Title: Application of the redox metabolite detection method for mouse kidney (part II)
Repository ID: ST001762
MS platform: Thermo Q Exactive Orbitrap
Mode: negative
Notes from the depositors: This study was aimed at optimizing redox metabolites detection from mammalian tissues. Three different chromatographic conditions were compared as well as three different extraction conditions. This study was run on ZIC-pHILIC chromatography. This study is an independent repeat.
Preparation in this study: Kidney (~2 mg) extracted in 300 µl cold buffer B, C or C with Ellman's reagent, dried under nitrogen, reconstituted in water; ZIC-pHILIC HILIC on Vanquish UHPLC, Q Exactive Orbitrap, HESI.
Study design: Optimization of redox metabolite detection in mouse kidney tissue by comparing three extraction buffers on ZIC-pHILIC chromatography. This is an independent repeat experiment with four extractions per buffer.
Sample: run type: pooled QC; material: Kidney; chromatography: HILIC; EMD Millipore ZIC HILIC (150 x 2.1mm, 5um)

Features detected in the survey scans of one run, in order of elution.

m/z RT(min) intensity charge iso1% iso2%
523.820 19.73 1.1e5 - - -
503.823 19.73 8.9e4 - - -
350.892 19.73 7.3e4 - - -
189.943 19.73 6.7e4 - - -
224.083 19.73 6.5e4 - - -
485.823 19.73 5.3e4 - - -
661.778 19.73 4.8e4 - - -
169.087 19.73 4.8e4 - - -
970.687 19.73 4.6e4 - - -
111.045 19.73 4.3e4 - - -
568.814 19.73 4.3e4 - - -
330.896 19.73 4.3e4 - - -
183.103 19.73 4.3e4 - - -
587.798 19.73 4.2e4 - - -
314.900 19.75 7.9e4 - - -
930.694 19.75 1.7e5 - - -
96.988 19.75 1.0e5 - - -
229.935 19.75 7.7e4 - - -
609.791 19.75 7.2e4 2 42 -
127.076 19.75 5.2e4 - - -
505.834 19.75 5.0e4 - - -
527.813 19.75 4.8e4 - - -
666.282 19.75 4.4e4 - - -
117.056 19.75 4.0e4 - - -
548.816 19.75 4.0e4 - - -
386.881 19.77 7.1e4 - - -
356.885 19.77 7.1e4 - - -
718.764 19.78 1.9e5 - - -
685.779 19.78 1.6e5 - - -
96.977 19.78 1.3e5 - - -
101.981 19.78 1.2e5 - - -
335.900 19.78 9.3e4 - - -
336.889 19.78 8.4e4 2 20 -
295.907 19.78 6.6e4 - - -
444.849 19.78 6.6e4 - - -
640.782 19.78 6.5e4 1 37 -
791.744 19.78 6.4e4 - - -
652.792 19.78 5.6e4 - - -
594.792 19.78 5.3e4 - - -
198.954 19.78 5.1e4 - - -
